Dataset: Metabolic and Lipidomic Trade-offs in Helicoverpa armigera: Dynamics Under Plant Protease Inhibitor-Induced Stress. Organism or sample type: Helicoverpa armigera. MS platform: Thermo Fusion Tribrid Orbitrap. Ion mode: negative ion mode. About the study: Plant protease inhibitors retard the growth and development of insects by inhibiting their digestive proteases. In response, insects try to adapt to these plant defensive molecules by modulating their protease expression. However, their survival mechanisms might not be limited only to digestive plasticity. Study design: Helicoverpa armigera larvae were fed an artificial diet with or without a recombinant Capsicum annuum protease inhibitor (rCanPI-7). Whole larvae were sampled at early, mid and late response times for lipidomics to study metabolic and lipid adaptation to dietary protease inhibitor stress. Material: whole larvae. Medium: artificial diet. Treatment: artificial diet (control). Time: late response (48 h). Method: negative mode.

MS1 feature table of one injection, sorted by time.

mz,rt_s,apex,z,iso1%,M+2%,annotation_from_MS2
610.3905,413,1.9e5,1,42,10,
467.3123,413,1.5e5,1,25,27,
255.2329,418,2.4e5,1,19,-,
625.3593,418,2.2e5,1,37,8,
921.4900,418,1.0e5,1,46,-,
381.1737,429,6.3e5,1,16,3,
293.1757,429,6.1e5,1,19,-,C17H25O4-
513.2890,429,1.2e5,1,29,-,
426.1714,429,9.8e4,1,18,-,
400.1477,429,9.7e4,1,16,35,
281.2485,431,1.3e6,1,19,1,
662.4221,431,1.3e5,1,49,12,
327.2539,431,9.5e4,1,20,-,C19H35O4-
479.3198,434,2.8e6,1,30,5,
547.3074,434,2.9e5,1,29,6,
615.2948,434,1.4e5,1,31,6,
683.2824,436,1.0e5,1,35,5,
393.2775,438,6.9e5,1,23,33,
639.5569,438,2.3e5,1,46,9,
403.3062,439,4.3e5,1,23,3,
1034.6753,439,2.1e5,1,60,21,
491.3198,443,7.4e5,1,30,-,
481.3355,457,1.1e5,1,33,-,
492.3479,461,1.3e5,-,-,-,C25H51NO6P-
493.3365,464,1.2e7,1,32,4,
527.3051,464,3.1e6,1,31,5,C28H47O7S-
561.3234,464,1.3e6,1,34,5,
629.3109,464,6.1e5,1,36,6,
697.2984,464,3.5e5,1,37,7,
1009.6614,464,1.4e5,1,63,27,
987.6792,464,1.3e5,1,57,23,
551.2946,464,1.2e5,1,30,34,
581.3850,466,1.0e5,1,41,7,
423.3270,469,9.0e5,1,32,5,
765.2859,469,1.9e5,1,39,-,
923.5057,474,4.8e5,1,52,15,C45H81O15P2-
977.6002,476,1.0e5,1,66,21,
589.3896,478,1.2e5,1,33,4,
833.2734,478,1.1e5,1,47,13,
495.3500,487,4.0e5,1,36,7,
541.3204,497,9.9e4,1,28,-,
327.2903,506,1.3e5,-,-,-,C20H39O3-
591.4631,508,3.5e5,1,38,-,C36H63O6-
293.1758,510,6.1e5,1,18,2,C17H25O4-
383.1894,510,5.7e5,1,18,3,
913.5836,510,3.9e5,1,57,-,
739.5369,510,2.2e5,1,50,-,C42H75O10-
283.2642,512,2.5e5,1,19,-,
679.5271,512,9.7e4,1,39,-,C39H71N2O7-
452.9226,513,5.8e5,1,8,3,
384.9352,513,5.1e5,1,7,3,
316.9477,513,4.7e5,1,7,2,
520.9100,513,4.2e5,1,10,-,
248.9604,513,2.7e5,1,4,-,
695.5107,513,1.5e5,1,43,11,
961.6047,517,2.6e6,1,62,22,
951.5765,517,1.5e6,1,63,40,
915.5987,517,4.3e5,1,58,20,
978.5948,517,2.5e5,1,64,20,
479.2242,517,2.4e5,1,22,40,
705.5427,517,1.9e5,1,51,10,
1029.5925,517,1.1e5,1,63,24,
489.2531,519,6.2e5,1,28,9,
443.2475,521,1.5e6,1,30,9,
721.5264,522,1.1e5,1,54,12,C42H73O9-
555.3362,529,2.6e6,1,34,6,C30H51O7S-
782.4768,535,1.3e5,1,47,13,PE 40:10; C45H70NO8P [M-H]-
685.5162,538,1.1e5,1,43,11,C41H69N2O6-
588.8977,544,3.1e5,-,-,-,
661.4662,544,1.7e5,1,43,-,C37H66NaO8-
567.4630,547,6.5e5,1,36,7,C34H63O6-
637.4321,549,7.5e5,1,42,8,
627.4033,549,1.9e5,1,39,27,
724.8726,549,1.0e5,-,-,-,
593.4787,551,1.4e6,1,40,6,C36H65O6-
723.5418,551,1.6e5,1,46,12,
621.4371,553,2.9e5,1,43,8,
611.4083,553,1.4e5,1,42,28,
550.4473,554,1.0e5,1,33,8,
656.8852,558,1.6e5,-,-,-,
510.8812,560,1.5e5,-,-,-,
671.5108,560,1.5e5,1,40,15,
578.8688,560,1.3e5,-,-,-,
831.5030,560,1.3e5,1,43,12,PI 34:3; C43H77O13P [M-H]-
374.9064,562,1.1e5,-,-,-,
857.5186,563,1.5e5,1,52,15,PI 36:4; C45H79O13P [M-H]-
442.8938,563,1.4e5,-,-,-,
697.5263,565,2.7e5,1,45,10,
669.4949,565,1.1e5,1,43,-,
575.4681,569,3.6e5,1,41,7,C36H63O5-
549.4524,569,1.8e5,-,-,-,C34H61O5-
717.5188,571,5.3e5,1,44,10,C38H74N2O8P-
695.5104,571,1.6e5,1,49,-,
597.3796,571,1.2e5,1,42,9,
785.5066,571,9.5e4,1,46,15,C39H75N2NaO10P-
743.4870,574,1.6e5,1,44,11,PG 34:3; C40H73O10P [M-H]-
769.5025,576,3.1e5,1,49,12,PG 36:4; C42H75O10P [M-H]-
355.3216,578,4.1e5,1,24,3,
661.5163,580,1.2e5,1,37,10,
595.4944,581,2.5e5,1,39,-,C36H67O6-
687.5319,581,2.2e5,1,44,12,
760.4926,581,1.4e5,1,55,16,PE 38:7; C43H72NO8P [M-H]-
583.3675,583,1.8e6,1,35,7,C32H55O7S-
798.5291,585,2.3e5,1,47,13,
446.3765,585,1.0e5,1,32,-,
848.5447,587,1.3e5,1,51,16,PC 38:7; C46H78NO8P [M+HCOO]-
736.4924,588,2.5e6,1,46,12,
631.4820,588,6.2e5,1,33,7,C34H68N2O6P-
804.4796,588,4.2e5,1,47,11,
872.4669,588,2.3e5,1,48,14,
940.4544,588,1.8e5,1,48,13,
699.4693,588,9.8e4,1,37,-,
833.5178,594,7.3e5,1,47,12,
960.5188,594,1.9e5,1,51,16,
901.5055,594,9.8e4,1,51,14,C44H79NaO15P-
824.5447,596,2.7e6,1,51,13,PC 36:5; C44H78NO8P [M+HCOO]-
892.5315,596,4.5e5,1,51,15,C46H80NNaO12P-
573.4523,596,3.1e5,1,39,-,C36H61O5-
1028.5063,596,1.3e5,1,56,17,
719.5343,598,1.7e6,1,44,10,SM 32:1;O2; C37H75N2O6P [M+HCOO]-
787.5213,598,2.8e5,1,45,11,C39H77N2NaO10P-
855.5087,598,1.5e5,1,46,-,
709.4813,600,4.5e5,1,39,10,*OCC(COP(=O)(O)OC)O* with * = 2 chains; 36:4 in total; C40H71O8P [M-H]-
673.4924,601,1.7e5,1,37,6,
883.5337,605,1.6e5,1,54,17,PI 38:5; C47H81O13P [M-H]-
731.5346,605,1.1e5,1,43,-,SM 33:2;O2; C38H75N2O6P [M+HCOO]-
745.5025,607,1.1e6,1,44,11,
552.4719,607,2.2e5,1,17,-,
813.4901,607,1.6e5,1,47,13,C41H75NaO12P-
761.5448,609,8.2e5,1,44,10,C39H77N2O7P [M+HCOO]-
686.4766,609,2.1e5,1,43,10,
748.5130,609,1.3e5,1,41,-,PC 30:1; C38H74NO8P [M+HCOO]-
577.4839,611,2.4e6,1,40,8,C36H65O5-
859.5338,611,6.7e5,1,50,15,PI 36:3; C45H81O13P [M-H]-
812.5446,611,3.2e5,1,49,12,
645.4713,611,2.3e5,1,43,8,C37H66NaO7-
369.3371,611,1.9e5,1,24,-,C23H45O3-
829.5322,611,1.5e5,1,42,10,C41H79N2NaO11P-
713.4590,611,1.0e5,1,41,-,
758.5426,612,2.0e5,1,43,13,C41H76NO11-
771.5183,612,1.8e5,1,48,-,
784.5133,614,3.2e5,1,45,-,PS 36:3; C42H76NO10P [M-H]-
786.5297,614,1.2e5,1,32,-,PC 33:3; C41H76NO8P [M+HCOO]-
551.4681,616,6.4e5,-,-,-,C34H63O5-
842.5164,616,1.7e5,1,44,14,
565.3899,616,1.1e5,1,37,-,
774.5290,618,1.0e6,1,45,12,PC 32:2; C40H76NO8P [M+HCOO]-
762.5083,619,2.3e5,1,47,8,PE 38:6; C43H74NO8P [M-H]-
552.4634,619,2.2e5,1,35,-,
645.4976,619,1.7e5,1,38,8,
721.5510,619,1.2e5,1,44,10,SM 32:0;O2; C37H77N2O6P [M+HCOO]-
570.4742,619,1.1e5,1,33,-,C33H64NO6-
869.5368,619,1.0e5,-,-,-,
657.4982,621,8.6e5,1,37,9,
942.4704,621,1.7e5,1,52,14,
848.4673,621,1.2e5,1,51,11,
712.4932,625,4.2e6,1,43,10,PE 34:3; C39H72NO8P [M-H]-
806.4956,625,1.7e6,1,45,11,C42H74NNaO10P-
874.4830,625,4.2e5,1,47,12,
780.4799,625,4.1e5,1,47,11,C40H72NNaO10P-
738.5103,626,1.8e7,1,44,11,C41H74NO8P [M-H]-
800.5460,626,2.0e6,1,47,13,PC 34:3; C42H78NO8P [M+HCOO]-
868.5325,626,2.1e5,-,-,-,
675.5089,626,1.5e5,1,34,8,
850.5605,626,1.2e5,1,54,-,PC 38:6; C46H80NO8P [M+HCOO]-
836.5363,628,1.6e5,1,29,-,
549.4532,632,4.7e5,1,38,5,C34H61O5-
835.5328,632,3.1e5,-,-,-,PI 34:1; C43H81O13P [M-H]-
733.5527,632,2.4e5,1,42,-,
685.4826,632,1.7e5,1,37,-,C38H70O8P-
826.5648,634,2.6e7,1,47,13,
575.4691,634,1.1e6,1,38,-,C36H63O5-
763.5618,634,2.8e5,1,48,12,
700.4936,634,1.9e5,1,40,9,PE 33:2; C38H72NO8P [M-H]-
621.4744,634,1.7e5,1,41,6,C37H65O7-
745.5507,636,2.3e6,1,46,10,SM 34:2;O2; C39H77N2O6P [M+HCOO]-
894.5488,636,2.0e6,1,50,15,
826.5318,636,4.4e5,1,26,19,
711.4985,636,3.4e5,-,-,-,
816.5348,636,2.6e5,1,46,29,
826.5209,636,2.3e5,1,50,23,
775.5621,636,2.3e5,1,42,11,
827.5162,636,1.1e5,1,50,-,
813.5405,638,1.5e5,1,46,11,C41H79N2NaO10P-
861.5507,640,2.0e6,1,49,15,PI 36:2; C45H83O13P [M-H]-
383.3535,640,5.0e5,1,26,3,C24H47O3-
553.4846,640,2.4e5,-,-,-,C34H65O5-
747.5189,641,6.0e5,1,46,10,
962.5362,643,3.1e5,1,52,18,
929.5385,643,1.3e5,-,-,-,C46H83NaO15P-
823.5630,645,1.3e5,1,39,-,
1030.5240,645,1.1e5,1,56,16,
659.5146,647,3.5e6,1,40,8,
554.4797,647,1.6e6,1,36,7,C33H64NO5-
688.4934,647,8.6e5,1,42,10,
788.5459,647,5.7e5,1,47,14,PC 33:2; C41H78NO8P [M+HCOO]-
611.3995,647,2.5e5,1,40,-,
727.5002,647,2.4e5,1,46,11,
726.5090,647,2.1e5,-,-,-,PE 35:3; C40H74NO8P [M-H]-
596.4903,649,1.7e6,1,39,7,
579.5003,649,7.8e5,1,36,7,C36H67O5-
586.4614,649,2.7e5,1,40,33,
544.4509,649,2.5e5,1,36,30,
744.5643,649,2.0e5,-,-,-,C41H78NO10-
584.4902,649,1.5e5,1,38,-,
550.4849,649,1.2e5,1,36,-,
566.4794,649,1.2e5,1,39,-,
756.4804,649,1.0e5,1,41,-,
571.4698,649,9.6e4,1,32,-,
814.5619,650,6.1e5,1,45,-,PC 35:3; C43H80NO8P [M+HCOO]-
773.5348,650,2.2e5,-,-,-,PG 36:2; C42H79O10P [M-H]-
722.5127,652,2.8e5,1,45,-,
701.5256,652,2.1e5,1,38,8,
714.4698,652,1.5e5,-,-,-,
918.4716,652,1.1e5,1,42,-,
714.5114,654,2.9e7,1,42,10,
782.4966,654,2.6e6,1,44,10,
786.5300,654,6.8e5,1,46,-,PS 36:2; C42H78NO10P [M-H]-
850.4839,654,4.1e5,1,49,12,
715.4728,654,1.1e5,1,35,-,
785.5734,656,1.2e5,-,-,-,
585.3299,657,1.5e6,1,47,11,
631.3354,657,6.8e5,1,47,11,
740.4812,657,1.7e5,1,57,14,
714.5459,657,1.0e5,1,32,-,
740.5273,659,2.9e7,1,45,11,
747.5647,661,4.9e6,1,45,11,
808.5114,661,1.7e6,1,47,12,C42H76NNaO10P-
740.4992,661,3.4e5,1,34,7,
815.5524,661,3.3e5,1,45,13,
556.4956,661,2.8e5,1,38,6,C33H66NO5-
740.4901,661,2.3e5,1,51,11,
786.5745,661,1.8e5,1,36,12,
876.4995,661,1.8e5,1,48,17,
661.5317,661,1.4e5,1,36,15,
776.5461,663,2.1e6,1,47,12,
764.5250,663,2.1e5,1,48,8,PE 38:5; C43H76NO8P [M-H]-
844.5327,663,1.4e5,1,39,10,
777.5770,663,1.1e5,1,55,-,
724.5307,663,1.0e5,-,-,-,
857.5641,663,1.0e5,1,47,12,
789.5781,665,1.7e6,1,45,11,
759.5668,665,1.7e5,1,43,15,SM 35:2;O2; C40H79N2O6P [M+HCOO]-
837.5497,665,1.5e5,1,39,15,PI 34:0; C43H83O13P [M-H]-
802.5641,666,2.1e7,1,47,13,PC 34:2; C42H80NO8P [M+HCOO]-
870.5488,666,1.2e6,1,50,16,
792.5345,666,1.6e5,1,53,-,
938.5364,666,1.3e5,-,-,-,
702.5097,666,1.0e5,1,39,8,
766.5404,668,1.1e5,1,45,-,
610.5066,668,1.0e5,1,40,-,C36H68NO6-
639.4316,668,9.7e4,1,46,8,
863.5664,670,5.5e5,1,51,13,PI 36:1; C45H85O13P [M-H]-
598.5065,670,3.0e5,1,36,-,C35H68NO6-
568.4957,670,1.8e5,1,35,9,C34H66NO5-
802.6088,670,1.1e5,1,24,-,
673.5305,670,1.0e5,1,42,14,
580.4956,672,7.0e5,1,39,7,
685.5304,672,4.0e5,1,41,10,
825.5801,672,1.1e5,-,-,-,
828.5803,673,3.2e7,1,48,14,
713.5152,673,1.2e5,-,-,-,
703.5409,673,1.2e5,1,49,12,
828.5610,675,6.3e5,-,-,-,
828.5349,675,2.5e5,1,48,17,
749.5837,675,2.2e5,1,45,11,SM 34:0;O2; C39H81N2O6P [M+HCOO]-
577.4850,675,1.3e5,-,-,-,C36H65O5-
896.5647,677,2.1e6,1,51,15,
728.5251,677,8.3e5,1,47,11,PE 35:2; C40H76NO8P [M-H]-
818.5508,677,2.4e5,1,60,34,
829.5308,677,1.0e5,1,41,-,
698.5147,679,2.6e5,1,42,-,C39H74NO7P [M-H]-
827.5694,681,1.5e5,-,-,-,
964.5525,682,2.6e5,1,50,14,
570.5115,682,1.2e5,1,39,9,
748.5292,684,2.2e5,1,45,-,
854.5926,684,2.0e5,1,52,16,PC 38:4; C46H84NO8P [M+HCOO]-
700.5317,684,1.2e5,1,40,-,
790.5625,686,4.4e5,1,43,10,
600.5223,686,2.6e5,1,37,7,C35H70NO6-
716.5265,688,9.5e6,1,42,10,
791.5937,688,9.2e5,1,47,-,
784.5132,688,8.3e5,1,41,-,
788.5463,688,1.8e5,1,49,-,
852.5004,688,1.3e5,1,48,14,
724.5302,689,2.5e6,1,44,-,C41H76NO7P [M-H]-
783.5589,689,6.7e5,1,59,19,
761.5827,689,3.7e5,1,45,-,
792.5174,689,1.6e5,1,48,-,
582.5120,691,4.0e6,1,38,8,C35H68NO5-
687.5467,691,2.5e6,1,40,9,
624.5225,691,1.2e6,1,41,8,C37H70NO6-
750.5432,691,6.1e5,1,47,10,
772.5972,691,3.2e5,-,-,-,
572.4831,691,2.7e5,1,37,32,
612.5223,691,1.5e5,1,40,7,C36H70NO6-
755.5312,691,1.2e5,1,39,10,
614.4937,691,1.2e5,1,38,33,
594.5118,691,1.1e5,1,41,9,
803.5918,693,4.1e5,1,47,-,
841.5694,693,3.1e5,1,47,-,C43H83N2NaO10P-
742.5432,695,2.8e7,1,44,11,
773.5830,695,4.1e6,1,47,-,SM 36:2;O2; C41H81N2O6P [M+HCOO]-
810.5277,695,2.2e6,1,45,12,
768.5562,697,8.3e5,1,45,12,PE 38:3; C43H80NO8P [M-H]-
741.5315,698,2.5e5,-,-,-,
878.5154,700,3.2e5,1,49,12,
794.5330,700,1.8e5,1,42,-,
712.5301,700,1.4e5,1,47,-,C40H76NO7P [M-H]-
814.6064,700,1.1e5,1,44,-,
816.5768,702,1.2e6,1,47,13,PC 35:2; C43H82NO8P [M+HCOO]-
584.5268,702,1.0e6,1,40,8,
884.5641,702,1.2e5,1,44,12,C45H84NNaO12P-
793.6095,704,3.8e5,1,53,12,
730.5407,706,3.0e5,1,40,9,PE 35:1; C40H78NO8P [M-H]-
581.5270,706,2.5e5,1,32,7,
872.5641,707,1.3e6,1,49,13,
778.5603,707,3.2e5,1,48,12,
940.5519,707,1.9e5,1,52,15,
804.5442,707,1.1e5,1,34,13,
804.5348,707,1.1e5,1,35,14,
804.5783,709,1.6e7,1,47,13,
794.5502,709,1.4e5,1,52,-,
805.6034,709,1.3e5,-,-,-,
626.5374,711,7.1e5,1,40,7,C37H72NO6-
1185.7359,711,3.2e5,1,73,-,
700.5299,711,2.9e5,1,37,-,C39H76NO7P [M-H]-
596.5268,711,2.4e5,1,38,-,C36H70NO5-
638.5374,711,2.3e5,1,41,10,C38H72NO6-
775.5990,713,9.8e6,1,46,12,C42H84N2O8P-
817.6089,713,1.3e6,1,49,-,
608.5270,713,1.1e6,1,40,8,C37H70NO5-
843.5840,713,6.8e5,1,48,13,C43H85N2NaO10P-
701.5318,713,9.6e4,-,-,-,
756.5559,714,2.6e5,1,45,13,PE 37:2; C42H80NO8P [M-H]-
726.5474,718,1.1e7,1,44,-,C41H78NO7P [M-H]-
794.5329,718,6.3e5,1,45,-,
752.5605,718,5.9e5,-,-,-,
702.5461,718,2.7e5,1,39,10,
820.5659,720,2.0e5,1,47,-,
830.5541,720,1.4e5,-,-,-,
787.5978,720,1.2e5,1,49,-,SM 37:2;O2; C42H83N2O6P [M+HCOO]-
727.4131,720,1.1e5,1,44,-,
773.4192,720,1.0e5,1,69,26,
830.6406,720,9.7e4,1,19,-,
830.5765,721,3.3e5,-,-,-,
598.5429,721,1.7e5,1,51,8,
830.5479,721,1.5e5,1,53,16,
830.5942,723,1.9e7,1,49,13,PC 36:2; C44H84NO8P [M+HCOO]-
728.5593,723,6.7e6,1,41,10,PE O-36:2; C41H80NO7P [M-H]-
744.5558,723,6.2e6,1,43,11,
898.5798,723,1.6e6,1,50,15,C46H86NNaO12P-
628.5531,723,6.8e5,1,41,10,C37H74NO6-
856.6078,723,5.0e5,1,55,16,PC 38:3; C46H86NO8P [M+HCOO]-
796.5489,723,4.5e5,-,-,-,
812.5435,723,4.4e5,1,46,12,
753.5639,729,2.8e5,-,-,-,
610.5426,730,7.3e6,1,41,-,C37H72NO5-
652.5530,730,9.2e5,1,43,9,C39H74NO6-
640.5528,730,2.8e5,1,39,9,C38H74NO6-
807.6237,730,1.3e5,1,52,12,C43H88N2O9P-
613.5502,730,9.8e4,-,-,-,
770.5715,732,7.8e5,1,45,12,PE 38:2; C43H82NO8P [M-H]-
778.6169,732,2.5e5,1,28,4,
966.5670,732,2.4e5,1,49,-,
715.5769,732,1.5e5,1,53,15,
600.5135,734,3.1e5,1,35,27,
829.5809,734,1.1e5,-,-,-,
819.6238,736,1.0e6,1,47,-,
740.5606,736,6.3e5,1,44,-,
887.6109,737,1.3e5,1,49,-,
1187.7455,737,9.9e4,1,47,-,
612.5567,739,2.0e6,-,-,-,
818.5924,739,7.0e5,1,46,13,
758.5706,739,2.0e5,1,49,12,PE 37:1; C42H82NO8P [M-H]-
614.5635,739,1.5e5,1,16,-,
609.5581,743,4.0e5,1,19,-,
742.5761,743,3.0e5,1,50,-,
654.5682,745,1.6e6,1,42,8,C39H76NO6-
613.5603,745,7.0e5,-,-,-,
789.6131,745,5.8e5,1,49,-,SM 37:1;O2; C42H85N2O6P [M+HCOO]-
666.5680,745,5.7e5,1,45,11,C40H76NO6-
642.5681,745,5.3e5,1,44,9,C38H76NO6-
831.6207,745,3.6e5,1,69,-,
797.5514,745,2.5e5,-,-,-,
698.5945,745,1.7e5,1,42,11,C41H80NO7-
864.5349,745,1.6e5,1,47,-,
644.5394,745,1.4e5,1,44,31,
636.5575,748,6.4e5,1,41,9,C39H74NO5-
624.5575,748,6.2e5,1,44,9,C38H74NO5-
730.5755,750,2.3e6,1,41,10,C41H82NO7P [M-H]-
754.5767,752,5.1e6,1,48,-,C43H81NO7P-
822.5636,752,8.0e5,1,46,-,
801.6132,752,8.0e5,1,49,-,C43H85N2O6P [M+HCOO]-
798.5641,752,2.7e5,1,47,14,C42H82NNaO9P-
844.6073,752,2.5e5,1,56,14,PC 37:2; C45H86NO8P [M+HCOO]-
890.5501,752,2.3e5,1,52,-,
869.6004,752,1.3e5,1,49,-,C45H87N2NaO10P-
866.5513,752,9.7e4,1,44,15,
821.6399,753,6.6e5,1,44,13,
